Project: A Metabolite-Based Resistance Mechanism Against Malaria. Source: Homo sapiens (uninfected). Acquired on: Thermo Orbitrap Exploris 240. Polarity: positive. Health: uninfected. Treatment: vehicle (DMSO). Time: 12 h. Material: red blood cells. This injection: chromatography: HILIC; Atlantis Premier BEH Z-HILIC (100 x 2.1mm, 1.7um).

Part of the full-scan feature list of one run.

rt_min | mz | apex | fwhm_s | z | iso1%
14.80 | 688.502 | 7.1e4 | 11 | - | -
14.81 | 798.368 | 1.3e5 | 11 | - | -
14.81 | 850.503 | 1.3e5 | 15 | - | -
14.81 | 846.495 | 1.1e5 | 13 | 3 | 197
14.81 | 849.441 | 8.5e4 | 9 | - | -
14.81 | 849.500 | 6.3e4 | 10 | - | -
14.83 | 721.239 | 2.7e5 | 11 | - | -
14.83 | 799.052 | 1.7e5 | 6 | - | -
14.83 | 894.053 | 1.7e5 | 10 | - | -
14.83 | 891.823 | 1.7e5 | 19 | - | -
14.83 | 779.427 | 1.6e5 | 5 | - | -
14.83 | 802.366 | 1.3e5 | 21 | - | -
14.83 | 838.386 | 1.3e5 | 8 | - | -
14.83 | 723.383 | 1.3e5 | 11 | - | -
14.83 | 794.630 | 1.2e5 | 16 | - | -
14.83 | 758.350 | 1.1e5 | 10 | - | -
14.83 | 838.554 | 1.0e5 | 16 | - | -
14.83 | 793.996 | 9.2e4 | 10 | - | -
14.83 | 845.607 | 6.8e4 | 6 | - | -
14.84 | 799.211 | 2.6e5 | 12 | - | -
14.84 | 887.939 | 1.5e5 | 25 | 1 | 49
14.84 | 842.054 | 1.3e5 | 18 | - | -
14.84 | 887.173 | 1.2e5 | 8 | - | -
14.84 | 894.525 | 1.0e5 | 11 | - | -
14.86 | 893.877 | 1.7e5 | 5 | - | -
14.86 | 892.232 | 1.6e5 | 11 | - | -
14.86 | 805.477 | 1.3e5 | 14 | - | -
14.86 | 759.149 | 1.2e5 | 5 | - | -
14.86 | 799.890 | 1.2e5 | 6 | - | -
14.86 | 843.110 | 1.1e5 | 29 | - | -
14.86 | 839.277 | 8.4e4 | 8 | 2 | 138
14.86 | 838.609 | 7.5e4 | 19 | - | -
14.86 | 836.997 | 7.5e4 | 12 | 3 | 137
14.88 | 844.495 | 1.9e5 | 8 | - | -
14.88 | 846.663 | 1.9e5 | 6 | - | -
14.88 | 846.606 | 1.2e5 | 18 | 3 | 188
14.88 | 847.108 | 9.7e4 | 13 | - | -
14.88 | 805.792 | 9.0e4 | 7 | - | -
14.88 | 802.522 | 8.7e4 | 8 | - | -
14.88 | 798.631 | 8.5e4 | 10 | - | -
14.88 | 890.174 | 6.8e4 | 15 | - | -
14.89 | 893.470 | 1.5e5 | 19 | - | -
14.89 | 893.643 | 1.5e5 | 8 | - | -
14.89 | 798.840 | 1.4e5 | 8 | - | -
14.89 | 805.686 | 1.3e5 | 18 | - | -
14.89 | 794.102 | 9.6e4 | 8 | - | -
14.89 | 848.052 | 8.9e4 | 21 | - | -
14.89 | 759.701 | 8.9e4 | 23 | - | -
14.91 | 857.468 | 2.2e5 | 12 | - | -
14.91 | 797.948 | 2.1e5 | 9 | 1 | 35
14.91 | 838.219 | 1.8e5 | 10 | - | -
14.91 | 889.587 | 1.6e5 | 6 | - | -
14.91 | 798.053 | 1.4e5 | 8 | - | -
14.91 | 795.473 | 1.3e5 | 5 | - | -
14.91 | 892.761 | 1.0e5 | 14 | - | -
14.91 | 850.168 | 9.9e4 | 13 | - | -
14.91 | 891.353 | 9.7e4 | 18 | - | -
14.91 | 74.097 | 7.2e4 | 6 | - | -
14.92 | 838.831 | 2.1e5 | 10 | - | -
14.92 | 844.217 | 2.0e5 | 12 | - | -
14.92 | 798.473 | 1.3e5 | 14 | - | -
14.92 | 212.043 | 1.3e5 | 45 | - | -
14.92 | 857.167 | 1.2e5 | 17 | - | -
14.92 | 798.684 | 1.2e5 | 11 | - | -
14.92 | 837.721 | 1.0e5 | 7 | - | -
14.92 | 802.472 | 9.0e4 | 10 | - | -
14.92 | 895.698 | 7.5e4 | 6 | - | -
14.94 | 798.263 | 1.3e5 | 25 | - | -
14.94 | 886.527 | 1.2e5 | 10 | - | -
14.94 | 858.392 | 8.6e4 | 11 | - | -
14.94 | 758.450 | 8.3e4 | 7 | - | -
14.94 | 792.999 | 8.2e4 | 5 | - | -
14.94 | 424.101 | 7.7e4 | 11 | - | -
14.95 | 846.996 | 1.7e5 | 18 | - | -
14.95 | 887.231 | 1.3e5 | 14 | - | -
14.95 | 797.580 | 1.2e5 | 36 | - | -
14.95 | 846.553 | 1.2e5 | 16 | - | -
14.95 | 838.329 | 9.3e4 | 7 | - | -
14.95 | 723.239 | 9.2e4 | 5 | - | -
14.95 | 802.576 | 9.0e4 | 8 | - | -
14.97 | 796.210 | 2.7e5 | 4 | - | -
14.97 | 887.997 | 1.4e5 | 9 | - | -
14.97 | 757.702 | 1.1e5 | 17 | - | -
14.97 | 894.290 | 1.1e5 | 31 | - | -
14.97 | 886.584 | 1.1e5 | 16 | - | -
14.97 | 756.350 | 8.6e4 | 30 | - | -
14.97 | 805.423 | 7.3e4 | 9 | - | -
14.98 | 891.999 | 1.4e5 | 29 | - | -
14.98 | 838.052 | 1.3e5 | 23 | - | -
14.98 | 842.832 | 1.2e5 | 39 | 2 | 112
14.98 | 888.408 | 1.1e5 | 9 | - | -
14.98 | 723.287 | 9.7e4 | 5 | - | -
14.98 | 844.831 | 9.2e4 | 11 | - | -
14.98 | 849.219 | 9.2e4 | 5 | - | -
14.98 | 795.366 | 8.1e4 | 6 | - | -
14.98 | 846.161 | 8.1e4 | 6 | - | -
14.98 | 794.577 | 6.9e4 | 9 | - | -
15.00 | 794.788 | 1.8e5 | 30 | - | -
15.00 | 896.347 | 1.5e5 | 18 | - | -
15.00 | 837.104 | 1.2e5 | 7 | - | -
15.00 | 805.582 | 9.2e4 | 19 | - | -
15.00 | 756.449 | 9.0e4 | 18 | - | -
15.01 | 794.735 | 1.8e5 | 24 | - | -
15.01 | 892.351 | 1.5e5 | 19 | - | -
15.01 | 794.525 | 1.1e5 | 24 | - | -
15.01 | 887.115 | 1.0e5 | 9 | - | -
15.01 | 889.114 | 8.9e4 | 8 | - | -
15.03 | 721.478 | 2.3e5 | 19 | - | -
15.03 | 802.155 | 2.0e5 | 16 | - | -
15.03 | 798.368 | 1.5e5 | 8 | - | -
15.03 | 723.192 | 1.3e5 | 12 | - | -
15.03 | 795.631 | 1.1e5 | 7 | - | -
15.03 | 210.110 | 9.9e4 | 68 | - | -
15.03 | 887.529 | 7.3e4 | 5 | - | -
15.04 | 798.210 | 1.9e5 | 8 | - | -
15.04 | 837.886 | 1.7e5 | 20 | - | -
15.04 | 794.000 | 1.5e5 | 4 | - | -
15.04 | 798.420 | 1.4e5 | 18 | - | -
15.04 | 850.558 | 1.3e5 | 15 | - | -
15.04 | 795.999 | 1.2e5 | 25 | - | -
15.04 | 887.468 | 1.1e5 | 29 | 1 | 70
15.04 | 837.385 | 9.0e4 | 8 | - | -
15.06 | 799.158 | 2.5e5 | 6 | - | -
15.06 | 894.054 | 2.0e5 | 8 | - | -
15.06 | 844.775 | 1.6e5 | 19 | - | -
15.06 | 840.831 | 1.5e5 | 11 | - | -
15.06 | 839.833 | 1.2e5 | 11 | - | -
15.06 | 837.162 | 1.1e5 | 19 | - | -
15.06 | 890.235 | 1.1e5 | 8 | - | -
15.08 | 756.550 | 1.8e5 | 10 | - | -
15.08 | 758.200 | 1.6e5 | 15 | - | -
15.08 | 797.685 | 1.4e5 | 8 | - | -
15.08 | 755.049 | 1.3e5 | 17 | - | -
15.08 | 793.892 | 1.2e5 | 6 | - | -
15.08 | 887.703 | 1.0e5 | 8 | - | -
15.08 | 836.383 | 9.3e4 | 12 | - | -
15.08 | 895.992 | 7.0e4 | 10 | - | -
15.08 | 116.107 | 6.3e4 | 9 | - | -
15.09 | 759.501 | 2.7e5 | 6 | - | -
15.09 | 892.056 | 2.2e5 | 13 | - | -
15.09 | 838.498 | 1.7e5 | 4 | - | -
15.09 | 847.163 | 1.3e5 | 20 | - | -
15.09 | 850.615 | 8.9e4 | 6 | - | -
15.09 | 899.753 | 7.3e4 | 7 | - | -
15.11 | 757.551 | 4.3e5 | 6 | - | -
15.11 | 759.452 | 2.5e5 | 20 | - | -
15.11 | 802.365 | 1.5e5 | 15 | - | -
15.11 | 802.576 | 9.5e4 | 13 | - | -
15.11 | 886.468 | 8.1e4 | 11 | - | -
15.11 | 892.643 | 7.4e4 | 11 | - | -
15.12 | 756.599 | 1.1e5 | 7 | - | -
15.12 | 846.440 | 1.1e5 | 7 | - | -
15.12 | 845.829 | 9.8e4 | 5 | - | -
15.14 | 889.881 | 3.0e5 | 4 | - | -
15.14 | 841.999 | 1.8e5 | 18 | 1 | 50
15.14 | 798.052 | 1.8e5 | 11 | - | -
15.14 | 893.642 | 1.3e5 | 8 | - | -
15.14 | 794.156 | 1.2e5 | 16 | - | -
15.14 | 848.939 | 1.1e5 | 7 | - | -
15.14 | 858.393 | 1.1e5 | 17 | - | -
15.14 | 688.639 | 1.1e5 | 7 | - | -
15.14 | 845.717 | 9.0e4 | 7 | - | -
15.14 | 838.553 | 8.8e4 | 7 | - | -
15.15 | 800.155 | 1.5e5 | 7 | - | -
15.15 | 842.889 | 1.4e5 | 7 | - | -
15.15 | 840.109 | 1.4e5 | 29 | - | -
15.15 | 805.476 | 1.1e5 | 15 | - | -
15.15 | 772.455 | 1.0e5 | 7 | - | -
15.15 | 813.215 | 9.8e4 | 10 | - | -
15.15 | 779.881 | 8.6e4 | 8 | - | -
15.15 | 688.593 | 8.5e4 | 7 | - | -
15.15 | 795.894 | 7.1e4 | 10 | - | -
15.17 | 794.947 | 1.8e5 | 10 | 1 | 56
15.17 | 891.411 | 1.5e5 | 7 | - | -
15.17 | 892.821 | 1.3e5 | 12 | - | -
15.17 | 794.998 | 1.1e5 | 8 | - | -
15.17 | 793.050 | 1.1e5 | 14 | - | -
15.17 | 805.367 | 8.9e4 | 8 | - | -
15.17 | 93.501 | 6.9e4 | 25 | - | -
15.18 | 840.777 | 1.8e5 | 4 | - | -
15.18 | 798.526 | 1.3e5 | 6 | - | -
15.18 | 836.830 | 1.1e5 | 8 | - | -
15.20 | 796.263 | 3.2e5 | 8 | - | -
15.20 | 721.430 | 2.6e5 | 9 | - | -
15.20 | 798.842 | 1.7e5 | 10 | - | -
15.20 | 793.208 | 1.4e5 | 12 | - | -
15.20 | 847.942 | 1.4e5 | 6 | - | -
15.20 | 836.274 | 1.4e5 | 13 | 2 | 80
15.20 | 895.935 | 1.1e5 | 6 | - | -
15.20 | 802.207 | 1.0e5 | 16 | - | -
15.20 | 758.301 | 1.0e5 | 7 | - | -
15.20 | 758.250 | 9.4e4 | 14 | - | -
15.21 | 723.288 | 1.5e5 | 9 | - | -
15.21 | 892.292 | 1.3e5 | 27 | - | -
15.21 | 838.609 | 1.3e5 | 13 | - | -
15.21 | 804.576 | 1.2e5 | 6 | - | -
15.21 | 838.385 | 1.1e5 | 15 | - | -
15.23 | 114.066 | 3.9e5 | 355 | - | -
15.23 | 893.469 | 2.4e5 | 5 | 1 | 42
15.23 | 843.163 | 1.7e5 | 8 | - | -
15.23 | 889.527 | 1.6e5 | 19 | - | -
15.23 | 839.276 | 1.3e5 | 7 | - | -
15.23 | 793.788 | 1.1e5 | 14 | - | -
15.23 | 799.682 | 1.0e5 | 9 | - | -
15.23 | 845.163 | 7.3e4 | 8 | - | -
15.24 | 843.555 | 4.7e5 | 6 | - | -
15.24 | 889.999 | 2.2e5 | 10 | - | -
15.24 | 839.665 | 1.4e5 | 23 | - | -
15.24 | 892.761 | 1.2e5 | 20 | - | -
15.24 | 98.961 | 6.6e4 | 10 | - | -
15.26 | 723.192 | 2.2e5 | 6 | - | -
15.26 | 798.316 | 1.9e5 | 10 | - | -
15.26 | 800.207 | 1.8e5 | 5 | - | -
15.26 | 843.110 | 1.1e5 | 7 | - | -
15.26 | 794.315 | 8.8e4 | 14 | - | -
15.26 | 894.820 | 8.8e4 | 17 | - | -
15.27 | 887.349 | 2.2e5 | 13 | - | -
15.27 | 888.410 | 1.3e5 | 10 | - | -
15.27 | 843.276 | 1.1e5 | 6 | - | -
15.27 | 794.209 | 1.0e5 | 25 | - | -
15.27 | 61.039 | 8.0e4 | 181 | - | -
15.29 | 857.770 | 2.0e5 | 6 | - | -
15.29 | 894.230 | 1.7e5 | 28 | - | -
15.29 | 892.879 | 1.7e5 | 34 | - | -
15.29 | 798.527 | 1.4e5 | 16 | - | -
15.29 | 837.273 | 1.4e5 | 15 | - | -
15.29 | 805.793 | 1.3e5 | 6 | - | -
15.29 | 688.501 | 9.8e4 | 6 | - | -
15.29 | 251.185 | 7.7e4 | 331 | - | -
15.31 | 184.985 | 5.2e5 | 475 | - | -
15.31 | 894.113 | 2.4e5 | 11 | - | -
15.31 | 589.043 | 2.2e5 | 11 | - | -
15.31 | 795.632 | 1.4e5 | 8 | - | -
15.31 | 794.260 | 9.4e4 | 6 | - | -
15.31 | 886.528 | 9.2e4 | 12 | - | -
15.31 | 848.499 | 8.5e4 | 7 | - | -
15.32 | 405.009 | 5.2e5 | 10 | - | -
15.32 | 422.035 | 2.3e5 | 10 | - | -
15.32 | 839.108 | 1.9e5 | 14 | - | -
15.32 | 888.939 | 1.3e5 | 23 | - | -
15.32 | 759.701 | 1.2e5 | 8 | - | -
15.32 | 890.117 | 1.2e5 | 8 | - | -
15.32 | 885.633 | 1.2e5 | 6 | - | -
15.32 | 858.559 | 8.1e4 | 8 | - | -
15.34 | 896.878 | 1.6e5 | 8 | - | -
15.34 | 892.057 | 1.5e5 | 10 | - | -
15.34 | 801.313 | 1.4e5 | 8 | - | -
15.34 | 799.786 | 1.4e5 | 26 | - | -
15.34 | 287.080 | 8.3e4 | 332 | - | -
15.34 | 98.974 | 8.0e4 | 25 | - | -
15.35 | 844.384 | 3.3e5 | 15 | - | -
15.35 | 805.529 | 2.4e5 | 21 | - | -
15.35 | 799.838 | 1.8e5 | 7 | - | -
15.35 | 756.651 | 1.6e5 | 21 | - | -
15.35 | 721.049 | 1.5e5 | 6 | - | -
15.35 | 892.938 | 1.5e5 | 46 | - | -
15.35 | 892.352 | 1.4e5 | 17 | - | -
15.35 | 850.560 | 1.2e5 | 4 | - | -
15.35 | 836.218 | 1.0e5 | 6 | 2 | 99
15.37 | 839.054 | 3.3e5 | 4 | - | -
15.37 | 844.663 | 2.2e5 | 5 | - | -
15.37 | 837.997 | 1.8e5 | 19 | - | -
15.37 | 886.291 | 1.4e5 | 7 | - | -
15.37 | 795.526 | 1.4e5 | 15 | - | -
15.37 | 888.820 | 1.2e5 | 22 | - | -
15.37 | 897.994 | 9.1e4 | 10 | - | -
15.38 | 846.608 | 2.4e5 | 32 | - | -
15.38 | 889.058 | 2.1e5 | 6 | - | -
15.38 | 756.350 | 1.9e5 | 18 | - | -
15.38 | 759.100 | 1.7e5 | 8 | - | -
15.38 | 858.058 | 1.4e5 | 6 | - | -
15.38 | 887.821 | 1.2e5 | 17 | - | -
15.38 | 895.463 | 1.1e5 | 12 | - | -
15.40 | 797.580 | 4.0e5 | 7 | - | -
15.40 | 125.986 | 3.8e5 | 200 | - | -
15.40 | 759.401 | 3.2e5 | 23 | - | -
15.40 | 185.983 | 2.7e5 | 111 | - | -
15.40 | 723.383 | 2.3e5 | 14 | - | -
15.40 | 844.719 | 1.8e5 | 24 | - | -
15.40 | 798.421 | 1.6e5 | 19 | - | -
15.40 | 793.998 | 1.3e5 | 12 | - | -
15.40 | 889.233 | 1.3e5 | 8 | - | -
15.40 | 845.995 | 1.2e5 | 11 | - | -
15.40 | 754.950 | 1.1e5 | 6 | - | -
15.40 | 760.801 | 9.0e4 | 7 | - | -
15.40 | 114.091 | 7.0e4 | 8 | - | -
15.41 | 841.779 | 6.4e5 | 6 | - | -
15.41 | 723.287 | 3.0e5 | 9 | - | -
15.41 | 840.777 | 2.3e5 | 17 | - | -
15.41 | 813.161 | 2.3e5 | 18 | - | -
15.41 | 892.409 | 2.0e5 | 14 | - | -
15.41 | 813.269 | 1.7e5 | 14 | - | -
15.41 | 813.320 | 1.5e5 | 21 | - | -
15.41 | 850.611 | 1.4e5 | 12 | - | -
15.41 | 793.313 | 1.3e5 | 9 | - | -
15.41 | 894.407 | 1.3e5 | 5 | - | -
15.41 | 793.839 | 1.2e5 | 8 | - | -
15.41 | 144.065 | 6.7e4 | 6 | - | -
15.43 | 796.157 | 3.1e5 | 5 | - | -
15.43 | 723.335 | 2.9e5 | 16 | - | -
15.43 | 891.528 | 2.1e5 | 36 | - | -
15.43 | 805.584 | 1.8e5 | 11 | - | -
15.43 | 721.574 | 1.6e5 | 7 | - | -
15.43 | 892.820 | 1.4e5 | 4 | - | -
15.43 | 98.981 | 8.5e4 | 17 | - | -
15.43 | 792.996 | 8.0e4 | 6 | - | -
15.44 | 759.552 | 4.5e5 | 12 | - | -
15.44 | 799.944 | 3.0e5 | 28 | - | -
15.44 | 838.109 | 1.9e5 | 11 | - | -
15.44 | 839.998 | 1.9e5 | 6 | - | -
15.44 | 798.945 | 1.9e5 | 8 | - | -
15.44 | 843.999 | 1.9e5 | 38 | - | -
15.44 | 893.701 | 1.8e5 | 4 | - | -
15.44 | 757.752 | 1.1e5 | 6 | - | -
15.44 | 839.498 | 1.0e5 | 6 | - | -
15.46 | 843.555 | 4.9e5 | 6 | - | -
15.46 | 800.155 | 2.5e5 | 13 | - | -
15.46 | 795.053 | 2.1e5 | 7 | - | -
15.46 | 798.474 | 2.0e5 | 21 | - | -
15.46 | 796.472 | 1.8e5 | 6 | - | -
15.46 | 760.048 | 1.7e5 | 17 | - | -
15.46 | 892.586 | 1.0e5 | 7 | - | -
15.46 | 93.457 | 7.5e4 | 14 | - | -
15.46 | 130.086 | 6.7e4 | 9 | - | -
15.47 | 850.504 | 2.5e5 | 15 | - | -
15.47 | 794.104 | 2.3e5 | 11 | - | -
15.47 | 850.225 | 2.2e5 | 14 | - | -
15.47 | 891.469 | 2.0e5 | 16 | - | -
15.47 | 838.218 | 1.8e5 | 7 | - | -
15.47 | 794.260 | 1.7e5 | 13 | - | -
15.47 | 794.419 | 1.7e5 | 19 | - | -
15.47 | 802.473 | 1.7e5 | 6 | - | -
15.47 | 792.945 | 1.3e5 | 9 | - | -
15.47 | 858.503 | 1.3e5 | 8 | - | -
15.47 | 758.200 | 1.1e5 | 11 | - | -
15.47 | 251.185 | 7.6e4 | 9 | - | -
15.49 | 796.210 | 3.5e5 | 13 | - | -
15.49 | 838.274 | 2.6e5 | 24 | - | -
15.49 | 797.894 | 2.5e5 | 11 | - | -
15.49 | 842.943 | 2.5e5 | 15 | - | -
15.49 | 889.528 | 2.0e5 | 18 | - | -
15.49 | 755.150 | 1.8e5 | 7 | - | -
15.49 | 796.577 | 1.6e5 | 7 | - | -
15.49 | 837.443 | 1.5e5 | 9 | - | -
15.49 | 759.799 | 1.3e5 | 8 | - | -
15.49 | 899.228 | 9.6e4 | 10 | - | -
15.50 | 799.158 | 4.0e5 | 25 | - | -
15.50 | 795.001 | 2.5e5 | 5 | - | -
15.50 | 723.240 | 1.7e5 | 28 | - | -
15.50 | 837.219 | 1.5e5 | 40 | - | -
15.50 | 795.894 | 1.5e5 | 6 | - | -
15.50 | 842.999 | 1.0e5 | 5 | - | -
15.52 | 756.400 | 2.2e5 | 41 | - | -
15.52 | 891.587 | 2.1e5 | 20 | - | -
15.52 | 887.938 | 2.1e5 | 19 | - | -
15.52 | 846.995 | 1.9e5 | 4 | - | -
15.52 | 858.391 | 1.8e5 | 12 | - | -
15.52 | 896.347 | 1.5e5 | 30 | - | -
15.53 | 757.602 | 3.7e5 | 28 | - | -
15.53 | 800.050 | 2.1e5 | 39 | - | -
15.53 | 794.525 | 1.8e5 | 3 | - | -
15.53 | 798.685 | 1.7e5 | 9 | - | -
15.53 | 839.443 | 1.6e5 | 29 | - | -
15.53 | 759.701 | 1.5e5 | 8 | - | -
15.53 | 758.101 | 1.4e5 | 14 | - | -
15.53 | 136.061 | 1.2e5 | 366 | - | -
15.53 | 882.465 | 8.3e4 | 6 | - | -
15.55 | 759.602 | 3.5e5 | 18 | - | -
15.55 | 688.502 | 1.5e5 | 12 | - | -
15.55 | 805.423 | 1.4e5 | 6 | - | -
15.55 | 98.961 | 8.8e4 | 9 | - | -
15.57 | 802.313 | 3.2e5 | 28 | - | -
15.57 | 850.392 | 2.5e5 | 17 | - | -
15.57 | 850.558 | 1.9e5 | 7 | - | -
15.57 | 844.107 | 1.9e5 | 17 | - | -
15.57 | 886.587 | 1.3e5 | 8 | - | -
15.57 | 88.585 | 7.6e4 | 15 | - | -
15.57 | 835.496 | 7.2e4 | 9 | - | -
15.58 | 844.328 | 3.4e5 | 9 | - | -
15.58 | 843.275 | 2.7e5 | 11 | - | -
15.58 | 805.475 | 2.0e5 | 16 | - | -
15.58 | 839.387 | 1.8e5 | 29 | 3 | 192
15.58 | 800.419 | 1.7e5 | 15 | - | -
15.58 | 837.331 | 1.7e5 | 6 | - | -
15.58 | 885.632 | 1.3e5 | 10 | - | -
15.58 | 805.847 | 1.2e5 | 10 | - | -
15.58 | 845.439 | 1.2e5 | 12 | - | -
15.58 | 759.947 | 1.0e5 | 11 | - | -
15.60 | 839.665 | 2.3e5 | 8 | - | -
15.60 | 795.420 | 2.0e5 | 18 | - | -
15.60 | 798.737 | 1.8e5 | 12 | - | -
15.60 | 757.701 | 1.7e5 | 10 | - | -
15.60 | 714.642 | 1.6e5 | 11 | - | -
15.60 | 795.946 | 1.6e5 | 6 | - | -
15.60 | 813.004 | 1.3e5 | 6 | - | -
15.61 | 799.891 | 2.5e5 | 18 | - | -
15.61 | 892.234 | 2.2e5 | 22 | - | -
15.61 | 759.200 | 2.1e5 | 25 | - | -
15.61 | 779.700 | 2.0e5 | 29 | - | -
15.61 | 886.349 | 1.7e5 | 9 | - | -
